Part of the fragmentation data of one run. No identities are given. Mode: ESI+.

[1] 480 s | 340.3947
strong (>30%): 340.3932
medium (5-30%): 100.9829 107.0695 159.0821 161.0928 200.9714

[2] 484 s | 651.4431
strong (>30%): 651.4432
medium (5-30%): 175.0985 195.0653 197.0786 207.1020 211.0980 311.2939 395.2029 456.3795 477.3517 505.3494 648.4661 649.4312
weak (<5%): 165.0959 235.1273 491.3372 492.3401 507.3525

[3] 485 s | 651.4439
strong (>30%): 651.4425
medium (5-30%): 149.1380 165.1035 174.0994 183.1124 199.1716 225.1642 235.0905 260.1489 275.1612 283.2058 395.2019 464.3379 477.3541 491.3422 493.3549 505.3006 649.4274

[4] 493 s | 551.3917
strong (>30%): 551.3906
medium (5-30%): 97.0674 97.0929 113.0655 121.1036 123.0825 135.0141 142.9390 189.0906 193.2025 208.1458 213.1178 252.0985 290.2091 291.1700 294.1731 548.3974 549.4005

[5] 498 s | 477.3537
strong (>30%): 477.3555
medium (5-30%): 109.1036 123.0840 157.1390 165.0932 173.0315 182.1601 187.1200 209.0835 250.0695 297.0612 305.1345 306.1345 335.1554 361.1955 362.1968 363.2007 431.3369

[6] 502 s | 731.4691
strong (>30%): 249.1095 731.4731
medium (5-30%): 124.0885 177.1170 227.1263 311.2919 455.2579 459.2704 475.2321 505.3367 525.2708 543.3644 544.3681 561.3750 728.4938 729.4548 729.5068 729.5457

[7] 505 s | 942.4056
strong (>30%): 89.0616 119.0532 133.0865 147.0484 163.0780 177.1133 189.0959 207.1067
medium (5-30%): 145.0678 159.1038 165.0592 167.0578 225.0450 233.1229 251.1304 283.2613 311.2940 339.1852

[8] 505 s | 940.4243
strong (>30%): 89.0612 119.0535 133.0869 147.0486 163.0776 177.1116 189.0937 207.1052 251.1331
medium (5-30%): 115.0788 120.0567 145.0699 159.1040 164.0808 195.0484 239.0968 283.2622 299.0622

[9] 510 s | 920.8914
strong (>30%): 89.0613 119.0537 133.0877 147.0481 148.0492 163.0785 165.0612 177.1122 207.1049 239.0948 251.1327 299.0594
medium (5-30%): 145.0694 189.0983 208.1074 252.1332 313.1623 429.0891

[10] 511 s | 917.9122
strong (>30%): 89.0610 115.0750 119.0533 133.0873 145.0699 147.0476 163.0798 207.1059 239.0960 251.1318
medium (5-30%): 167.0568 177.1133 189.0950 208.1048 359.0283 915.5875 915.6573 916.3557

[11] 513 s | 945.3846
strong (>30%): 89.0611 119.0536 133.0865 147.0479 163.0789 207.1051 251.1310 945.3829
medium (5-30%): 145.0704 159.1050 167.0556 177.1135 189.0950 208.1096 233.1194 239.0936 941.6369 943.6595

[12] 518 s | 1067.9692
strong (>30%): 89.0611 115.0779 119.0525 133.0868 147.0486 159.1032 163.0813 167.0562 177.1138 189.0972 207.1059 233.1207 239.0953 251.1316 299.0634
medium (5-30%): 134.0898 175.0965 1067.9736

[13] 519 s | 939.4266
strong (>30%): 89.0609 119.0533 133.0867 147.0475 163.0799 177.1131 207.1053 239.0962 251.1314
medium (5-30%): 145.0671 159.1017 167.0562 189.0948 225.0441 252.1355 355.0694 429.0858 513.3099

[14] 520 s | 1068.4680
strong (>30%): 89.0603 115.0773 119.0529 133.0875 147.0490 159.1031 163.0784 177.1123 189.0936 207.1049 239.0971 251.1308
medium (5-30%): 167.0569 225.0447 233.1211 295.1579 299.0639 355.0673

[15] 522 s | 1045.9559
strong (>30%): 119.0540 133.0871 147.0488 163.0794 207.1050 251.1323
medium (5-30%): 89.0618 134.0893 167.0584 177.1127 187.1148 189.0952 233.1198 239.0967 249.1514 299.0627 355.0692 547.4014

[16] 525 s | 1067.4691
strong (>30%): 89.0613 119.0535 133.0877 147.0475 163.0798 177.1132 207.1051 251.1316
medium (5-30%): 145.0683 159.1019 175.0939 189.0951 221.1387 233.1204 239.0953 295.1613 299.0629 355.0734

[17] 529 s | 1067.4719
strong (>30%): 89.0604 119.0525 133.0861 147.0488 163.0786 167.0567 177.1125 207.1065 251.1315 355.0669
medium (5-30%): 115.0753 145.0714 159.1015 189.0957 225.0430 233.1167 239.0949 277.1432

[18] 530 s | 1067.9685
strong (>30%): 89.0612 119.0534 133.0875 147.0482 163.0788 207.1059 239.0958
medium (5-30%): 145.0683 167.0564 177.1131 189.0937 208.1068 221.1378 233.1203 251.1312 295.1602 299.0614 1067.9622

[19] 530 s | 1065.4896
strong (>30%): 119.0537 133.0873 147.0490 163.0789 177.1131 189.0943 207.1057 251.1314
medium (5-30%): 89.0616 115.0788 145.0698 191.0752 221.1376 225.0430 233.1234 239.0964 295.1551 299.0612

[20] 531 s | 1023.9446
strong (>30%): 89.0615 119.0533 133.0874 147.0485 163.0797 177.1132 207.1057 239.0972 251.1292 299.0615
medium (5-30%): 145.0673 159.1013 189.0920 225.0434 233.1209 252.1312 355.0697 1023.9393

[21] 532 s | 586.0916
strong (>30%): 317.1721
medium (5-30%): 91.0577 111.0478 183.1020 189.1112 223.1333 233.1768 235.1269 259.1721 293.1749 301.1754 303.1520 305.1854 318.1803 371.2179 389.2529 397.3489 411.3644

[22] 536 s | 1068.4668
strong (>30%): 119.0535 133.0875 147.0479 163.0788 177.1132 207.1061 251.1319
medium (5-30%): 89.0625 115.0771 145.0711 159.1030 165.0566 167.0569 189.0951 225.0434 239.0934 299.0593 1068.4700

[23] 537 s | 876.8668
strong (>30%): 89.0631 119.0534 133.0876 147.0470 163.0787 167.0565 177.1125 189.0958 207.1054
medium (5-30%): 115.0769 148.0524 205.1285 208.1060 225.0424 239.0968 251.1295 873.6044 874.6138

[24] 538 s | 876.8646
strong (>30%): 89.0607 119.0530 133.0877 147.0497 163.0796 167.0574 177.1126 207.1068 225.0442 239.0960 251.1313
medium (5-30%): 134.0902 148.0505 165.0604 189.0979 195.0508 299.0647 873.5944

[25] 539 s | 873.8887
strong (>30%): 119.0534 133.0878 147.0472 163.0780 167.0565 207.1066 251.1318 299.0611 872.3234
medium (5-30%): 89.0605 149.0460 165.0570 177.1144 189.0947 233.1216 239.0961 871.6124 871.8276

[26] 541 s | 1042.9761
strong (>30%): 89.0618 119.0540 133.0872 147.0480 163.0799 177.1121 207.1045 251.1314
medium (5-30%): 159.1024 164.0808 167.0555 189.0955 208.1057 233.1200 239.0947 295.1577 299.0629 355.0685

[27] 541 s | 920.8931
strong (>30%): 89.0616 119.0535 133.0868 147.0480 163.0786 167.0558 177.1132 207.1052 251.1311
medium (5-30%): 145.0687 149.0452 164.0835 189.0962 208.1079 225.0438 239.0936 249.1517 299.0626

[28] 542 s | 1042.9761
strong (>30%): 89.0612 119.0530 133.0873 147.0479 163.0795 177.1127 189.0962 207.1058 251.1308
medium (5-30%): 115.0781 159.1057 165.0577 167.0574 208.1084 233.1216 239.0955 295.1574 299.0634

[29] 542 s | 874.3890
strong (>30%): 119.0538 133.0875 147.0486 163.0784 177.1144 207.1064 251.1314 872.5781
medium (5-30%): 89.0614 145.0694 167.0555 189.0953 225.0436 239.0951 299.0648 871.8311 872.3280 872.8314

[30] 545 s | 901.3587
strong (>30%): 901.3553
medium (5-30%): 89.0618 119.0536 133.0866 147.0471 159.1034 163.0806 167.0560 177.1140 189.0957 207.1051 239.0963 251.1302 355.0640 899.6360
weak (<5%): 221.0857 226.0440 252.1371

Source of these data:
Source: Homo sapiens
Mass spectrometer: maXis
Preparation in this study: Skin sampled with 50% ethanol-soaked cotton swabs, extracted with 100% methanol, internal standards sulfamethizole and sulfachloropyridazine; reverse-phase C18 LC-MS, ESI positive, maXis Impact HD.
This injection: clinical group: transplant recipients, chronic illness; time: clinic visit; method: reverse phase C18, ESI positive, maXis Impact HD; treatment: immunosuppressant therapy after organ transplant; side: Right; extract: methanol 100%; material: face skin swab
Project: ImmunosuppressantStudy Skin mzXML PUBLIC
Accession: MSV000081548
